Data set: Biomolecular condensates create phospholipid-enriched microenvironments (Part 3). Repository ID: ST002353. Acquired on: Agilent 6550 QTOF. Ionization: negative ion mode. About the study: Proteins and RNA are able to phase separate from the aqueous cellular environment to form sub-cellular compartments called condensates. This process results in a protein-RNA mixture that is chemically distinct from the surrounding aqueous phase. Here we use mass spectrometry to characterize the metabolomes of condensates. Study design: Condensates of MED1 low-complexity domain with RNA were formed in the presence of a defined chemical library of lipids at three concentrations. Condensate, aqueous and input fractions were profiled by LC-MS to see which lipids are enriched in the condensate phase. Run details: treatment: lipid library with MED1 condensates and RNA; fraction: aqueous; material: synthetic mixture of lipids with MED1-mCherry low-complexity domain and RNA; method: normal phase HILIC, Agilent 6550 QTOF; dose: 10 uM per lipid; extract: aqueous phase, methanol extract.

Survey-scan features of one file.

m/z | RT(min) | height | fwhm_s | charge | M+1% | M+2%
605.146 | 10.28 | 6.4e5 | 9 | 1 | 36 | 21
313.054 | 10.28 | 3.3e5 | 9 | 1 | 27 | 20
289.287 | 10.28 | 9.3e4 | 10 | - | - | -
919.207 | 10.28 | 8.3e4 | 7 | 1 | 62 | 42
115.921 | 10.38 | 5.3e4 | 7 | - | - | -
117.019 | 10.40 | 4.2e4 | 7 | - | - | -
241.145 | 10.40 | 4.1e4 | 6 | - | - | -
935.185 | 10.48 | 4.5e4 | 6 | - | - | -
329.031 | 10.52 | 2.7e5 | 12 | - | - | -
621.121 | 10.55 | 4.5e5 | 13 | 1 | 21 | -
951.159 | 10.55 | 1.9e5 | 10 | 1 | 36 | -
913.213 | 10.56 | 7.8e5 | 11 | 1 | 36 | 11
164.012 | 10.56 | 1.2e5 | 13 | - | - | -
972.260 | 10.65 | 1.2e5 | 6 | - | - | -
289.298 | 10.66 | 1.4e5 | 9 | - | - | -
291.087 | 10.71 | 2.5e7 | 426 | - | - | -
605.156 | 10.75 | 3.0e5 | 8 | 1 | 24 | -
294.091 | 10.75 | 1.3e5 | 46 | - | - | -
292.088 | 10.80 | 8.0e6 | 47 | 1 | 17 | -
247.094 | 10.80 | 2.0e5 | 32 | - | - | -
145.540 | 10.81 | 7.8e4 | 9 | - | - | -
145.039 | 10.83 | 5.9e5 | 10 | - | - | -
123.044 | 10.83 | 1.3e5 | 9 | - | - | -
329.031 | 10.93 | 1.8e5 | 6 | - | - | -
233.079 | 10.95 | 5.0e5 | 6 | 1 | 10 | -
215.068 | 10.95 | 3.9e5 | 6 | 1 | 10 | -
123.969 | 10.99 | 1.1e5 | 25 | - | - | -
122.970 | 11.01 | 2.2e6 | 25 | - | - | -
124.967 | 11.01 | 7.7e4 | 26 | - | - | -
320.881 | 11.01 | 6.7e4 | 17 | - | - | -
313.065 | 11.01 | 4.7e4 | 171 | - | - | -
262.910 | 11.01 | 4.2e4 | 17 | - | - | -
98.972 | 11.03 | 1.5e5 | 38 | - | - | -
240.908 | 11.08 | 7.0e4 | 23 | - | - | -
180.941 | 11.09 | 2.0e5 | 25 | - | - | -
100.968 | 11.09 | 7.1e4 | 29 | - | - | -
176.949 | 11.11 | 5.8e4 | 68 | - | - | -
178.945 | 11.19 | 6.7e4 | 40 | - | - | -
284.915 | 11.21 | 1.1e5 | 31 | - | - | -
286.911 | 11.21 | 4.8e4 | 28 | - | - | -
238.912 | 11.23 | 4.5e4 | 31 | - | - | -
144.975 | 11.38 | 4.9e4 | 55 | - | - | -
291.153 | 11.44 | 1.4e6 | 31 | - | - | -
415.063 | 11.51 | 4.4e4 | 69 | - | - | -
204.942 | 11.56 | 5.8e4 | 53 | - | - | -
606.158 | 11.61 | 4.6e4 | 150 | - | - | -
142.979 | 11.61 | 4.1e4 | 68 | - | - | -
389.050 | 11.67 | 5.8e4 | 63 | - | - | -
283.264 | 11.74 | 5.1e4 | 332 | - | - | -
428.169 | 11.76 | 4.1e5 | 11 | 1 | 18 | -
202.946 | 11.76 | 2.5e5 | 93 | - | - | -
952.329 | 11.76 | 9.9e4 | 13 | 1 | 39 | -
660.238 | 11.76 | 4.4e4 | 10 | - | - | -
329.616 | 11.77 | 5.4e4 | 11 | - | - | -
115.921 | 11.77 | 4.1e4 | 119 | - | - | -
248.973 | 11.81 | 1.8e5 | 394 | - | - | -
255.233 | 11.84 | 5.4e4 | 431 | - | - | -
216.962 | 11.84 | 5.0e4 | 98 | - | - | -
201.949 | 11.84 | 4.8e4 | 97 | - | - | -
175.073 | 12.07 | 2.9e5 | 10 | - | - | -
157.062 | 12.07 | 8.9e4 | 10 | - | - | -
391.009 | 12.29 | 1.1e5 | 233 | - | - | -
289.276 | 12.52 | 4.9e4 | 13 | - | - | -
369.061 | 12.86 | 1.5e5 | 297 | - | - | -
351.050 | 13.05 | 1.6e5 | 301 | 1 | 18 | -
289.279 | 13.13 | 5.0e4 | 8 | - | - | -
289.277 | 14.32 | 5.4e4 | 10 | - | - | -
289.285 | 14.59 | 5.4e4 | 12 | - | - | -
289.277 | 14.73 | 5.3e4 | 11 | - | - | -
316.117 | 14.83 | 6.6e4 | 12 | - | - | -
289.282 | 14.95 | 5.6e4 | 13 | - | - | -
473.034 | 15.20 | 5.9e4 | 266 | - | - | -
389.051 | 15.35 | 7.5e4 | 257 | - | - | -
289.284 | 15.49 | 5.5e4 | 21 | - | - | -
491.045 | 15.51 | 4.1e4 | 213 | - | - | -
315.042 | 16.06 | 2.7e5 | 261 | - | - | -
194.906 | 16.11 | 5.9e4 | 255 | - | - | -
605.155 | 16.32 | 5.4e4 | 36 | - | - | -
380.906 | 16.55 | 4.6e4 | 147 | - | - | -
258.921 | 16.57 | 4.5e4 | 169 | - | - | -
336.899 | 16.65 | 5.9e4 | 181 | - | - | -
350.914 | 16.67 | 4.9e4 | 143 | - | - | -
273.073 | 16.75 | 9.6e4 | 348 | - | - | -
262.069 | 16.79 | 5.6e4 | 325 | - | - | -
305.100 | 16.97 | 6.2e6 | 116 | 1 | 11 | 2
290.100 | 17.05 | 1.7e5 | 36 | - | - | -
319.115 | 17.15 | 1.6e5 | 29 | 1 | 13 | -
343.996 | 17.21 | 4.0e6 | 17 | 1 | 12 | 2
342.000 | 17.21 | 2.2e5 | 18 | 1 | 13 | -
171.067 | 17.25 | 2.2e5 | 34 | 1 | 10 | -
483.136 | 17.31 | 8.2e4 | 18 | 1 | 32 | 17
208.935 | 17.31 | 5.7e4 | 15 | - | - | -
117.019 | 17.33 | 2.1e5 | 18 | - | - | -
103.004 | 17.33 | 4.4e4 | 18 | - | - | -
61.988 | 17.40 | 5.9e4 | 24 | - | - | -
239.129 | 17.96 | 6.0e4 | 131 | - | - | -
439.032 | 17.99 | 4.7e4 | 89 | - | - | -
113.022 | 18.06 | 4.3e4 | 110 | - | - | -
223.020 | 18.12 | 5.7e5 | 76 | - | - | -
335.047 | 18.14 | 1.4e5 | 194 | - | - | -
469.029 | 18.16 | 7.5e4 | 50 | 1 | 17 | -
141.018 | 18.19 | 6.5e6 | 96 | 1 | 4 | 1
305.023 | 18.19 | 4.6e5 | 63 | 1 | 9 | -
176.984 | 18.21 | 4.3e4 | 128 | - | - | -
387.026 | 18.22 | 2.0e5 | 56 | - | - | -
224.023 | 18.24 | 4.4e4 | 73 | - | - | -
357.029 | 18.34 | 8.4e4 | 122 | - | - | -
123.012 | 18.79 | 4.5e4 | 193 | - | - | -
169.018 | 18.84 | 9.1e4 | 515 | - | - | -
61.988 | 18.98 | 6.1e4 | 29 | - | - | -
174.956 | 19.02 | 5.3e4 | 78 | - | - | -
76.970 | 19.02 | 4.6e4 | 192 | - | - | -
155.002 | 19.03 | 3.2e5 | 591 | - | - | -
117.019 | 19.05 | 2.4e5 | 24 | 1 | 5 | -
108.996 | 19.05 | 1.9e5 | 182 | - | - | -
94.981 | 19.07 | 2.3e5 | 218 | - | - | -
200.989 | 19.07 | 8.3e4 | 154 | - | - | -
103.004 | 19.07 | 4.9e4 | 23 | - | - | -
232.979 | 19.07 | 4.7e4 | 76 | - | - | -
172.958 | 19.08 | 4.9e5 | 95 | - | - | -
186.974 | 19.10 | 3.7e5 | 155 | - | - | -
208.935 | 19.10 | 5.9e4 | 20 | - | - | -
483.136 | 19.12 | 1.1e5 | 25 | 1 | 30 | 14
154.949 | 19.12 | 9.2e4 | 104 | - | - | -
173.958 | 19.15 | 5.0e4 | 85 | - | - | -
171.067 | 19.20 | 2.4e5 | 49 | 1 | 10 | -
405.159 | 19.23 | 4.4e4 | 50 | - | - | -
327.081 | 19.27 | 6.4e4 | 219 | - | - | -
315.042 | 19.28 | 3.5e5 | 319 | - | - | -
319.115 | 19.28 | 2.2e5 | 102 | 1 | 14 | -
313.065 | 19.33 | 2.8e5 | 219 | 1 | 12 | -
123.044 | 19.53 | 5.2e4 | 141 | - | - | -
145.039 | 19.56 | 2.8e5 | 147 | - | - | -
291.086 | 20.14 | 2.0e7 | 200 | 1 | 14 | -
262.069 | 20.16 | 5.4e4 | 151 | - | - | -
291.152 | 20.27 | 1.3e6 | 102 | - | - | -
293.089 | 20.39 | 4.8e5 | 188 | - | - | -
247.094 | 20.39 | 7.0e4 | 190 | - | - | -
294.091 | 20.47 | 4.8e4 | 180 | - | - | -
342.000 | 21.90 | 8.6e4 | 184 | - | - | -
343.996 | 22.01 | 1.4e6 | 180 | 1 | 13 | -
292.946 | 22.72 | 4.5e4 | 223 | - | - | -
292.892 | 22.82 | 9.9e4 | 253 | - | - | -
335.902 | 22.82 | 8.2e4 | 209 | - | - | -
310.902 | 22.82 | 7.3e4 | 239 | - | - | -
336.899 | 22.84 | 3.5e5 | 211 | - | - | -
232.925 | 22.84 | 2.2e5 | 258 | - | - | -
439.876 | 22.84 | 6.2e4 | 152 | - | - | -
350.915 | 22.86 | 3.8e5 | 205 | 1 | 24 | 17
258.921 | 22.86 | 2.1e5 | 225 | - | - | -
485.880 | 22.86 | 7.7e4 | 128 | - | - | -
338.897 | 22.86 | 5.7e4 | 215 | - | - | -
257.925 | 22.86 | 5.5e4 | 212 | - | - | -
260.919 | 22.86 | 4.5e4 | 213 | - | - | -
272.937 | 22.87 | 1.5e5 | 228 | - | - | -
440.873 | 22.89 | 1.2e5 | 161 | - | - | -
544.847 | 22.89 | 4.3e4 | 139 | - | - | -
349.918 | 22.95 | 9.3e4 | 203 | - | - | -
337.899 | 22.95 | 7.6e4 | 213 | - | - | -
587.856 | 22.95 | 6.6e4 | 116 | - | - | -
340.001 | 22.95 | 5.2e4 | 154 | - | - | -
380.906 | 22.97 | 3.6e5 | 159 | 1 | 28 | 19
484.880 | 22.97 | 2.1e5 | 132 | - | - | -
379.909 | 22.97 | 1.7e5 | 152 | - | - | -
394.922 | 22.97 | 1.6e5 | 128 | - | - | -
483.883 | 22.97 | 1.3e5 | 130 | - | - | -
246.941 | 22.97 | 1.1e5 | 290 | - | - | -
588.854 | 22.97 | 8.1e4 | 123 | 1 | 47 | 30
393.925 | 22.97 | 7.0e4 | 134 | - | - | -
276.932 | 22.97 | 5.4e4 | 222 | - | - | -
498.895 | 22.97 | 5.0e4 | 103 | - | - | -
486.878 | 22.97 | 4.8e4 | 126 | 1 | 30 | -
259.921 | 22.97 | 4.5e4 | 219 | - | - | -
441.873 | 22.99 | 4.1e4 | 164 | - | - | -
364.930 | 23.04 | 8.8e4 | 209 | - | - | -
302.929 | 23.09 | 6.2e4 | 165 | - | - | -
395.921 | 23.14 | 4.4e4 | 139 | - | - | -
316.944 | 23.20 | 4.8e4 | 166 | - | - | -
487.050 | 23.39 | 6.3e4 | 236 | - | - | -
505.061 | 23.42 | 4.7e4 | 226 | - | - | -
307.105 | 23.55 | 3.4e5 | 215 | - | - | -
273.073 | 23.62 | 1.3e5 | 340 | - | - | -
305.100 | 23.63 | 1.6e7 | 318 | 1 | 13 | -
290.100 | 23.65 | 2.4e5 | 332 | - | - | -
611.205 | 23.77 | 8.3e4 | 105 | - | - | -
194.906 | 23.93 | 4.8e4 | 161 | - | - | -
293.089 | 24.54 | 2.3e5 | 97 | - | - | -
291.085 | 24.59 | 1.2e7 | 97 | 1 | 11 | -
138.988 | 24.86 | 6.4e4 | 448 | - | - | -
153.004 | 25.24 | 6.6e4 | 180 | - | - | -
141.017 | 25.60 | 5.2e5 | 56 | - | - | -
156.991 | 25.96 | 5.9e5 | 5 | 1 | 4 | 8
343.055 | 25.96 | 9.3e4 | 7 | - | - | -
251.093 | 25.96 | 4.6e4 | 15 | 1 | 18 | -
329.039 | 25.98 | 1.5e5 | 7 | 1 | 13 | 10
237.059 | 26.00 | 4.9e4 | 33 | - | - | -
237.054 | 26.39 | 4.1e4 | 29 | - | - | -
